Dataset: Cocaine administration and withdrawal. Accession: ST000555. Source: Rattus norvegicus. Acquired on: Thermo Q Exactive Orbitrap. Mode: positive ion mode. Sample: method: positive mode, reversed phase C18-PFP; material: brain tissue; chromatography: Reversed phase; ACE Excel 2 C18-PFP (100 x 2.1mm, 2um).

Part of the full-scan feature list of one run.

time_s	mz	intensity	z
79	375.1	1.4e5	-
80	186.1	6.4e6	1
80	429.8	9.4e5	1
80	429.1	2.7e5	-
80	371.0	1.4e5	1
80	182.2	6.5e5	1
80	245.1	1.2e6	1
81	196.1	6.6e5	1
82	119.1	6.5e5	1
82	136.0	3.7e5	-
82	150.9	1.5e5	-
82	238.1	8.4e5	1
83	145.1	7.5e5	-
83	245.2	2.1e5	-
83	181.1	1.7e5	-
84	386.0	2.5e5	1
85	152.1	2.2e5	-
85	135.1	2.2e5	-
86	268.2	1.6e5	-
86	423.8	1.6e5	1
86	468.4	3.1e5	-
86	312.7	2.5e5	-
87	132.1	2.8e7	1
87	262.8	1.1e6	1
87	538.0	4.4e5	1
87	86.2	2.5e5	1
87	252.2	2.4e5	1
87	262.1	2.1e5	-
87	276.0	3.1e5	1
89	284.1	1.5e6	1
89	551.8	1.0e6	1
89	269.0	2.9e6	1
89	536.8	2.9e6	1
90	402.8	1.8e6	1
90	402.1	4.1e5	-
90	698.8	1.6e5	1
90	135.1	2.5e7	1
90	399.8	5.8e5	-
90	89.3	2.2e5	-
90	399.1	1.4e5	-
90	265.9	1.0e6	1
90	265.2	2.5e5	-
91	132.2	2.2e7	1
91	262.8	6.3e5	1
91	86.2	1.7e5	-
93	159.1	4.9e5	1
94	126.2	3.1e5	-
95	194.1	2.5e5	-
95	212.0	2.0e5	1
95	294.1	3.4e6	1
95	180.1	4.4e5	-
97	371.1	8.8e5	1
97	288.1	3.7e5	1
97	285.0	2.6e5	1
99	183.1	2.3e5	-
100	198.1	2.6e5	-
100	285.0	1.8e5	1
101	145.2	4.4e5	-
103	209.1	1.6e7	1
103	416.8	9.5e5	1
104	243.3	1.7e5	-
104	298.0	1.4e5	1
105	371.1	2.5e5	1
107	290.2	1.5e5	1
110	239.1	2.3e5	1
110	413.9	2.0e5	1
110	360.2	3.8e5	1
111	174.2	1.9e7	1
111	347.0	6.0e5	1
111	247.2	2.7e5	1
111	172.4	1.6e5	-
111	339.0	1.9e5	1
111	151.2	1.7e5	-
112	330.3	1.7e5	-
112	166.1	2.0e7	1
112	330.9	6.7e5	1
112	441.7	2.0e5	1
112	120.2	1.9e5	1
113	198.1	3.5e6	1
113	277.1	1.4e5	1
115	328.1	1.5e6	1
115	360.1	2.9e5	-
116	428.8	2.4e5	1
117	520.0	8.8e5	1
117	269.0	8.4e5	1
117	196.1	2.7e5	-
119	249.2	6.7e5	1
120	594.0	2.3e5	1
120	220.2	4.9e6	1
120	438.6	3.1e5	1
120	460.9	2.1e5	1
121	384.1	2.2e5	1
121	382.0	1.6e5	-
122	358.0	1.7e6	1
122	374.9	1.3e6	1
122	714.9	6.0e5	1
122	357.4	2.4e5	-
123	473.3	2.0e5	1
123	374.3	1.9e5	-
123	316.3	2.1e5	1
123	342.0	1.7e5	1
123	257.2	1.4e5	-
124	189.2	1.8e5	1
126	438.8	1.8e5	-
127	625.1	2.5e5	-
127	469.4	8.6e5	-
127	625.6	7.8e5	-
128	357.9	2.8e5	1
128	162.1	2.7e5	-
128	375.7	2.5e5	-
131	367.1	9.1e5	1
132	210.2	1.5e7	1
132	196.2	8.8e5	1
132	419.0	7.6e5	1
132	404.9	4.3e5	1
132	418.3	3.0e5	-
132	209.2	1.5e6	-
132	414.0	5.9e5	-
132	400.0	2.4e5	1
132	413.2	1.6e5	-
133	205.1	3.2e7	1
133	408.9	2.5e6	1
133	301.3	4.6e5	1
133	188.2	3.3e5	1
133	408.3	2.8e5	-
133	816.8	2.2e5	1
134	471.9	5.3e5	-
134	707.0	2.2e5	1
134	288.3	2.1e5	1
137	464.9	7.1e5	1
137	696.6	2.9e5	1
137	316.3	1.8e5	1
138	301.3	1.1e6	1
140	253.3	1.8e5	-
141	130.2	2.8e6	1
142	592.9	1.8e5	1
143	146.1	2.0e5	-
147	114.2	4.3e5	1
147	300.1	3.3e5	-
148	596.2	1.8e5	-
149	359.4	2.2e5	-
150	227.2	2.3e5	1
150	435.8	2.8e5	-
150	653.1	2.3e5	1
151	469.7	1.3e6	-
151	197.1	6.0e5	-
151	198.1	2.2e5	-
151	704.2	3.3e5	1
151	703.5	3.2e5	1
153	169.2	7.8e6	-
153	186.0	2.2e6	-
153	170.2	2.1e6	1
153	416.1	1.2e6	1
153	336.6	6.5e5	1
153	187.0	6.0e5	1
153	359.0	3.9e5	-
153	191.1	2.1e5	-
153	168.3	1.5e6	-
153	353.0	7.3e5	1
153	336.9	3.5e5	-
153	374.9	2.2e5	1
153	573.9	1.7e5	-
153	598.4	1.5e5	-
153	185.1	8.0e6	-
153	352.8	6.1e5	-
153	589.9	1.7e5	1
153	207.1	1.6e5	-
154	368.9	2.6e6	1
154	190.1	1.4e6	-
154	201.9	1.2e6	1
154	368.1	8.9e5	-
154	390.9	2.3e5	1
154	261.2	2.2e5	1
154	535.9	1.9e5	-
155	150.2	2.2e5	-
155	545.6	1.8e5	-
156	481.0	1.7e5	-
156	401.8	1.1e6	1
156	194.1	3.3e5	-
157	711.0	1.7e5	-
158	357.0	6.6e5	1
158	415.6	5.9e5	1
158	414.0	1.4e5	-
158	401.2	2.4e5	-
158	400.0	1.9e5	-
158	566.9	1.5e5	1
158	344.2	4.9e5	1
159	427.3	1.9e5	1
159	235.2	9.9e5	1
159	569.2	8.9e5	1
159	427.0	1.4e5	-
159	852.8	1.9e5	1
160	628.0	2.2e5	1
161	267.9	1.9e5	1
161	251.1	1.5e5	1
161	564.0	2.4e5	-
162	751.4	1.8e5	1
162	302.3	1.6e5	1
162	362.0	4.2e6	1
163	200.1	3.9e7	1
